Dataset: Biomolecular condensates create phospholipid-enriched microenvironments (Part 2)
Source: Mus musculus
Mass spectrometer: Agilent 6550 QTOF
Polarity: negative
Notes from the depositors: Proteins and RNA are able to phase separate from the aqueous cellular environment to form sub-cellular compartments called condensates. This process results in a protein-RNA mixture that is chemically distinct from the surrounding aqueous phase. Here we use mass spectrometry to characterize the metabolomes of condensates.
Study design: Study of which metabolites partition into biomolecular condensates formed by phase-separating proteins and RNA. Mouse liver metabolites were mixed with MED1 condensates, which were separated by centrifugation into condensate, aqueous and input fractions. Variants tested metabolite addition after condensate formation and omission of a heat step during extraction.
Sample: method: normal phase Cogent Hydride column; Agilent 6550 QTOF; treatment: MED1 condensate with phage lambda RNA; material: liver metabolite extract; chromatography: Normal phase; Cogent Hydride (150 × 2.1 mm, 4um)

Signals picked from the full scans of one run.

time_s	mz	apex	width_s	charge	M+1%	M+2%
60	600.022	1.2e4	5	-	-	-
60	817.032	1.2e4	5	-	-	-
60	676.029	1.2e4	9	-	-	-
60	618.022	1.2e4	13	-	-	-
60	805.028	1.2e4	6	-	-	-
60	606.021	1.2e4	7	-	-	-
60	564.018	1.2e4	4	-	-	-
61	221.005	4.3e4	8	-	-	-
61	80.965	4.0e4	10	-	-	-
61	213.967	3.6e4	7	-	-	-
61	259.001	3.3e4	6	-	-	-
61	352.995	2.9e4	9	-	-	-
61	417.007	2.9e4	9	-	-	-
61	335.002	2.7e4	17	-	-	-
61	136.007	2.7e4	6	-	-	-
61	302.995	2.5e4	8	-	-	-
61	399.009	2.2e4	88	-	-	-
61	431.009	2.1e4	43	-	-	-
61	505.011	2.0e4	90	-	-	-
61	403.001	1.9e4	7	-	-	-
61	687.019	1.9e4	56	-	-	-
61	292.990	1.9e4	9	-	-	-
61	537.014	1.8e4	80	-	-	-
61	487.013	1.8e4	86	-	-	-
61	511.014	1.8e4	44	-	-	-
61	545.016	1.8e4	72	-	-	-
61	297.003	1.7e4	74	-	-	-
61	601.018	1.7e4	70	-	-	-
61	569.015	1.7e4	75	-	-	-
61	701.022	1.7e4	55	-	-	-
61	307.004	1.6e4	24	-	-	-
61	463.011	1.6e4	74	-	-	-
61	312.010	1.6e4	24	-	-	-
61	707.025	1.6e4	43	-	-	-
61	411.010	1.5e4	56	-	-	-
61	433.010	1.5e4	71	-	-	-
61	313.001	1.5e4	18	-	-	-
61	553.013	1.5e4	14	-	-	-
61	275.001	1.5e4	15	-	-	-
61	759.027	1.5e4	44	-	-	-
61	424.011	1.5e4	12	-	-	-
61	413.010	1.4e4	40	-	-	-
61	639.021	1.4e4	56	-	-	-
61	162.939	1.4e4	6	-	-	-
61	323.005	1.4e4	22	-	-	-
61	507.015	1.4e4	71	-	-	-
61	443.012	1.4e4	70	-	-	-
61	747.028	1.3e4	5	-	-	-
61	516.017	1.3e4	34	-	-	-
61	801.028	1.3e4	24	-	-	-
61	682.028	1.3e4	15	-	-	-
61	302.008	1.3e4	7	-	-	-
61	712.026	1.3e4	4	-	-	-
61	384.013	1.3e4	10	-	-	-
61	724.027	1.3e4	9	-	-	-
61	407.010	1.2e4	5	-	-	-
61	692.025	1.2e4	6	-	-	-
61	594.022	1.2e4	11	-	-	-
61	652.027	1.2e4	5	-	-	-
61	602.024	1.2e4	8	-	-	-
61	628.023	1.2e4	5	-	-	-
62	397.071	2.7e4	8	-	-	-
62	270.987	2.7e4	13	-	-	-
62	165.020	2.4e4	19	-	-	-
62	483.308	2.3e4	8	-	-	-
62	211.028	1.7e4	10	-	-	-
62	196.985	1.5e4	9	-	-	-
62	697.022	1.4e4	41	-	-	-
62	310.001	1.4e4	6	-	-	-
62	583.017	1.4e4	70	-	-	-
62	400.017	1.3e4	5	-	-	-
62	383.011	1.3e4	8	-	-	-
62	374.011	1.3e4	21	-	-	-
62	213.043	1.3e4	5	-	-	-
62	538.018	1.3e4	9	-	-	-
62	717.022	1.3e4	55	-	-	-
62	720.029	1.2e4	6	-	-	-
63	218.988	4.2e4	66	-	-	-
63	216.854	3.4e4	4	-	-	-
63	80.917	3.2e4	10	-	-	-
63	157.956	3.0e4	7	-	-	-
63	235.954	2.8e4	22	-	-	-
63	241.073	2.6e4	6	-	-	-
63	135.987	2.2e4	11	-	-	-
63	234.995	2.1e4	16	-	-	-
63	142.994	2.1e4	7	-	-	-
63	154.064	2.0e4	5	-	-	-
63	389.010	1.8e4	14	-	-	-
63	567.298	1.8e4	9	-	-	-
63	255.088	1.8e4	4	-	-	-
63	443.920	1.7e4	4	-	-	-
63	159.940	1.7e4	11	-	-	-
63	209.009	1.7e4	18	-	-	-
63	374.050	1.6e4	11	-	-	-
63	662.030	1.5e4	23	-	-	-
63	690.020	1.5e4	18	-	-	-
63	356.172	1.5e4	10	-	-	-
63	190.998	1.5e4	9	-	-	-
63	685.020	1.5e4	44	-	-	-
63	395.001	1.3e4	8	-	-	-
63	807.029	1.2e4	30	-	-	-
63	680.027	1.2e4	16	-	-	-
63	694.027	1.2e4	15	-	-	-
63	670.030	1.2e4	6	-	-	-
63	518.016	1.2e4	8	-	-	-
64	292.892	4.8e4	4	-	-	-
64	361.996	4.6e4	7	-	-	-
64	117.929	4.3e4	9	-	-	-
64	405.019	4.2e4	12	1	39	-
64	100.934	3.7e4	23	-	-	-
64	140.986	3.0e4	13	-	-	-
64	78.919	2.8e4	9	-	-	-
64	200.004	2.6e4	15	-	-	-
64	234.921	2.6e4	4	-	-	-
64	653.300	2.6e4	4	-	-	-
64	309.103	2.2e4	12	-	-	-
64	238.981	2.1e4	12	-	-	-
64	463.100	2.1e4	13	-	-	-
64	114.934	2.0e4	6	-	-	-
64	363.009	2.0e4	19	-	-	-
64	632.091	1.9e4	5	-	-	-
64	607.131	1.9e4	8	-	-	-
64	183.034	1.7e4	8	-	-	-
64	195.906	1.7e4	4	-	-	-
64	669.023	1.7e4	58	-	-	-
64	602.274	1.6e4	6	-	-	-
64	199.027	1.6e4	8	-	-	-
64	699.021	1.5e4	55	-	-	-
64	674.030	1.5e4	17	-	-	-
64	656.032	1.4e4	10	-	-	-
64	556.019	1.2e4	6	-	-	-
65	138.985	4.4e4	17	-	-	-
65	393.192	4.3e4	12	-	-	-
65	288.930	4.1e4	4	-	-	-
65	501.179	3.9e4	6	-	-	-
65	269.997	3.7e4	15	-	-	-
65	515.195	3.3e4	4	-	-	-
65	132.923	2.6e4	25	-	-	-
65	349.096	2.4e4	14	-	-	-
65	300.993	2.1e4	5	-	-	-
65	324.010	1.9e4	11	-	-	-
65	231.996	1.6e4	10	-	-	-
65	322.039	1.6e4	6	-	-	-
65	698.018	1.6e4	12	-	-	-
65	361.013	1.5e4	10	-	-	-
65	285.997	1.4e4	4	-	-	-
65	360.002	1.4e4	23	-	-	-
65	262.996	1.3e4	8	-	-	-
65	503.012	1.3e4	8	-	-	-
65	514.020	1.2e4	10	-	-	-
66	189.003	4.7e4	9	-	-	-
66	363.182	3.6e4	9	-	-	-
66	329.036	2.8e4	9	-	-	-
66	696.026	2.0e4	18	-	-	-
66	433.068	1.9e4	19	-	-	-
66	427.000	1.7e4	7	-	-	-
66	494.259	1.3e4	4	-	-	-
66	327.031	1.2e4	7	-	-	-
67	347.187	3.9e4	7	-	-	-
67	94.995	3.6e4	12	-	-	-
67	515.270	3.0e4	8	-	-	-
67	202.998	1.8e4	22	-	-	-
67	334.063	1.5e4	12	-	-	-
68	122.976	4.3e4	14	-	-	-
68	117.019	3.7e4	15	-	-	-
68	841.501	3.2e4	7	1	55	-
68	839.486	2.0e4	5	-	-	-
68	234.997	2.0e4	35	-	-	-
68	135.971	1.9e4	23	-	-	-
68	234.005	1.8e4	22	-	-	-
68	175.061	1.5e4	4	-	-	-
69	419.078	1.8e4	14	-	-	-
69	843.515	1.6e4	5	-	-	-
69	509.010	1.4e4	9	-	-	-
69	234.027	1.1e4	10	-	-	-
70	254.990	2.7e4	34	-	-	-
70	126.905	1.9e4	14	-	-	-
70	373.083	1.7e4	13	-	-	-
70	815.486	1.4e4	5	-	-	-
70	313.065	1.3e4	10	-	-	-
70	747.026	1.3e4	30	-	-	-
70	302.011	1.3e4	4	-	-	-
70	819.027	1.3e4	21	-	-	-
70	789.029	1.2e4	23	-	-	-
70	229.000	1.2e4	11	-	-	-
71	422.229	2.3e4	5	-	-	-
71	200.991	2.1e4	10	-	-	-
71	791.486	2.0e4	6	-	-	-
71	217.021	1.7e4	12	-	-	-
71	634.044	1.4e4	12	-	-	-
71	827.030	1.4e4	18	-	-	-
71	450.102	1.2e4	7	-	-	-
71	791.029	1.2e4	16	-	-	-
71	402.010	1.1e4	6	-	-	-
72	155.866	4.1e4	20	-	-	-
72	793.501	2.8e4	8	1	50	-
72	795.516	2.1e4	7	-	-	-
72	115.004	1.7e4	5	-	-	-
72	292.988	1.6e4	4	-	-	-
72	777.029	1.4e4	24	-	-	-
72	773.027	1.2e4	24	-	-	-
72	851.029	1.2e4	14	-	-	-
73	245.012	4.7e4	14	-	-	-
73	246.994	3.7e4	13	-	-	-
73	183.004	3.3e4	8	-	-	-
73	814.337	2.7e4	7	-	-	-
73	843.290	1.8e4	5	-	-	-
73	416.088	1.7e4	9	-	-	-
73	519.013	1.5e4	71	-	-	-
73	325.004	1.4e4	21	-	-	-
73	775.027	1.4e4	19	-	-	-
73	174.041	1.3e4	6	-	-	-
73	757.026	1.3e4	47	-	-	-
73	813.029	1.3e4	25	-	-	-
73	795.028	1.3e4	32	-	-	-
73	489.012	1.3e4	34	-	-	-
73	749.024	1.3e4	38	-	-	-
73	797.028	1.2e4	21	-	-	-
73	799.028	1.2e4	15	-	-	-
73	548.021	1.2e4	32	-	-	-
73	829.029	1.2e4	11	-	-	-
73	805.028	1.1e4	15	-	-	-
73	534.016	1.1e4	16	-	-	-
73	817.030	1.1e4	12	-	-	-
73	600.022	1.1e4	13	-	-	-
74	132.954	4.5e4	34	-	-	-
74	449.099	4.4e4	15	-	-	-
74	261.009	4.3e4	11	-	-	-
74	435.083	3.6e4	14	-	-	-
74	317.035	3.1e4	12	-	-	-
74	431.088	2.7e4	15	-	-	-
74	173.057	2.3e4	17	-	-	-
74	57.034	2.3e4	12	-	-	-
74	508.045	2.0e4	13	-	-	-
74	574.226	1.8e4	5	-	-	-
74	637.018	1.7e4	74	-	-	-
74	351.010	1.6e4	44	-	-	-
74	274.012	1.6e4	14	-	-	-
74	556.248	1.6e4	5	-	-	-
74	340.043	1.4e4	8	-	-	-
74	391.093	1.4e4	10	-	-	-
74	671.025	1.4e4	41	-	-	-
74	755.024	1.3e4	39	-	-	-
74	292.014	1.3e4	10	-	-	-
74	320.003	1.3e4	13	-	-	-
74	649.069	1.3e4	13	-	-	-
74	223.025	1.3e4	12	-	-	-
74	286.001	1.3e4	16	-	-	-
74	498.020	1.3e4	33	-	-	-
74	787.026	1.3e4	43	-	-	-
74	332.013	1.3e4	11	-	-	-
74	803.030	1.2e4	12	-	-	-
74	821.032	1.2e4	13	-	-	-
74	767.027	1.2e4	17	-	-	-
74	235.996	1.2e4	11	-	-	-
74	496.018	1.2e4	9	-	-	-
74	650.027	1.1e4	7	-	-	-
74	811.029	1.1e4	14	-	-	-
74	614.024	1.1e4	10	-	-	-
74	648.023	1.1e4	11	-	-	-
75	572.222	3.4e4	8	-	-	-
75	89.025	3.0e4	20	-	-	-
75	771.517	2.6e4	8	-	-	-
75	769.502	1.9e4	7	-	-	-
75	484.274	1.9e4	4	-	-	-
75	330.004	1.7e4	56	-	-	-
75	495.013	1.6e4	78	-	-	-
75	551.015	1.6e4	76	-	-	-
75	838.404	1.6e4	5	-	-	-
75	138.892	1.5e4	30	-	-	-
75	85.029	1.5e4	12	-	-	-
75	521.014	1.4e4	68	-	-	-
75	741.026	1.4e4	27	-	-	-
75	553.012	1.4e4	56	-	-	-
75	439.010	1.3e4	14	-	-	-
75	781.026	1.3e4	32	-	-	-
75	384.013	1.3e4	26	-	-	-
75	753.027	1.3e4	30	-	-	-
75	394.004	1.3e4	14	-	-	-
75	188.002	1.2e4	5	-	-	-
75	833.029	1.2e4	18	-	-	-
75	815.030	1.2e4	30	-	-	-
75	841.033	1.2e4	12	-	-	-
75	785.028	1.2e4	14	-	-	-
75	558.020	1.1e4	11	-	-	-
75	328.169	2.9e4	35	-	-	-
75	307.103	1.8e4	54	-	-	-
75	330.163	1.5e4	12	-	-	-
75	683.023	1.5e4	57	-	-	-
75	222.950	1.4e4	5	-	-	-
75	641.599	1.3e4	9	-	-	-
75	779.027	1.2e4	16	-	-	-
75	218.007	1.2e4	17	-	-	-
76	376.991	3.2e4	146	-	-	-
76	636.277	2.9e4	4	-	-	-
76	686.269	2.9e4	4	-	-	-
76	714.301	2.4e4	4	-	-	-
76	608.246	2.4e4	4	-	-	-
76	567.011	1.8e4	70	-	-	-
76	563.016	1.7e4	67	-	-	-
76	509.007	1.6e4	64	-	-	-
76	264.997	1.6e4	29	-	-	-
76	703.024	1.3e4	39	-	-	-
76	809.030	1.3e4	27	-	-	-
76	735.025	1.2e4	38	-	-	-
76	254.008	1.2e4	12	-	-	-
76	484.014	1.2e4	7	-	-	-
76	825.029	1.1e4	16	-	-	-
76	452.012	1.0e4	4	-	-	-
77	809.564	3.8e4	5	1	61	45
77	517.010	2.0e4	61	-	-	-
77	292.996	1.7e4	15	-	-	-
77	272.001	1.6e4	36	-	-	-
77	339.009	1.6e4	87	-	-	-
77	347.996	1.5e4	23	-	-	-
77	834.483	1.5e4	4	-	-	-
77	597.017	1.5e4	59	-	-	-
78	294.987	4.1e4	47	-	-	-
78	801.991	3.2e4	4	-	-	-
78	762.424	3.1e4	5	-	-	-
78	935.320	2.2e4	6	-	-	-
78	453.001	2.1e4	58	-	-	-
78	485.004	2.0e4	63	-	-	-
78	280.987	1.9e4	13	-	-	-
78	931.037	1.8e4	5	-	-	-
78	535.008	1.7e4	55	-	-	-
78	437.007	1.6e4	74	-	-	-
78	421.005	1.4e4	61	-	-	-
78	571.017	1.4e4	56	-	-	-
78	471.007	1.4e4	25	-	-	-
78	737.024	1.4e4	41	-	-	-
78	222.984	1.2e4	5	-	-	-
78	566.018	1.2e4	9	-	-	-
78	913.036	1.2e4	6	-	-	-
78	500.015	1.1e4	10	-	-	-
78	550.018	1.1e4	7	-	-	-
79	309.000	3.7e4	47	-	-	-
79	621.305	3.3e4	5	-	-	-
79	441.003	2.5e4	76	-	-	-
79	242.990	2.5e4	20	-	-	-
79	435.002	2.4e4	71	-	-	-
79	467.007	2.3e4	81	1	45	-
79	495.303	2.2e4	4	-	-	-
79	405.009	2.2e4	27	-	-	-
79	491.005	2.1e4	85	-	-	-
79	407.010	1.8e4	59	-	-	-
79	513.014	1.7e4	77	-	-	-
79	579.016	1.6e4	69	-	-	-
79	355.003	1.5e4	30	-	-	-
79	397.004	1.5e4	56	-	-	-
79	196.987	1.3e4	26	-	-	-
79	271.002	1.2e4	11	-	-	-
80	481.222	2.9e4	4	-	-	-
80	402.999	2.0e4	26	-	-	-
80	585.012	1.6e4	53	-	-	-
80	212.996	1.3e4	11	-	-	-
80	393.008	1.3e4	6	-	-	-
80	301.004	1.2e4	10	-	-	-
80	660.028	1.0e4	4	-	-	-
81	543.490	2.4e4	10	-	-	-
81	529.475	2.4e4	11	-	-	-
81	595.448	1.9e4	4	-	-	-
81	370.997	1.6e4	46	-	-	-
81	613.568	1.6e4	28	-	-	-
81	599.551	1.5e4	29	-	-	-
81	225.001	1.5e4	72	-	-	-
81	627.582	1.4e4	9	-	-	-
81	275.022	1.3e4	12	-	-	-
82	501.443	3.2e4	4	-	-	-
82	459.395	3.2e4	4	-	-	-
82	487.427	2.7e4	4	-	-	-
82	585.536	2.3e4	28	-	-	-
82	326.026	2.2e4	25	-	-	-
82	571.520	2.1e4	25	-	-	-
82	262.016	2.1e4	11	-	-	-
82	557.505	2.1e4	25	-	-	-
82	515.458	2.0e4	10	-	-	-
82	525.020	1.8e4	47	-	-	-
82	236.999	1.3e4	33	-	-	-
82	508.032	1.1e4	11	-	-	-
83	597.463	3.2e4	5	-	-	-
83	375.303	3.1e4	5	-	-	-
83	599.476	2.7e4	4	-	-	-
83	471.203	2.6e4	7	-	-	-
83	489.277	2.5e4	8	-	-	-
83	573.466	1.7e4	4	-	-	-
84	337.143	4.1e4	5	-	-	-
84	356.139	4.0e4	4	-	-	-
85	341.209	4.3e4	4	-	-	-
85	397.332	2.8e4	4	-	-	-
85	572.482	2.1e4	5	-	-	-
85	352.008	1.9e4	31	-	-	-
86	393.174	3.6e4	6	-	-	-
86	415.248	3.1e4	5	-	-	-
86	414.238	2.4e4	4	-	-	-
86	352.009	1.7e4	64	-	-	-
87	369.301	3.9e4	5	-	-	-
87	297.244	3.9e4	4	-	-	-
87	374.302	3.8e4	5	-	-	-
87	355.285	3.7e4	5	-	-	-
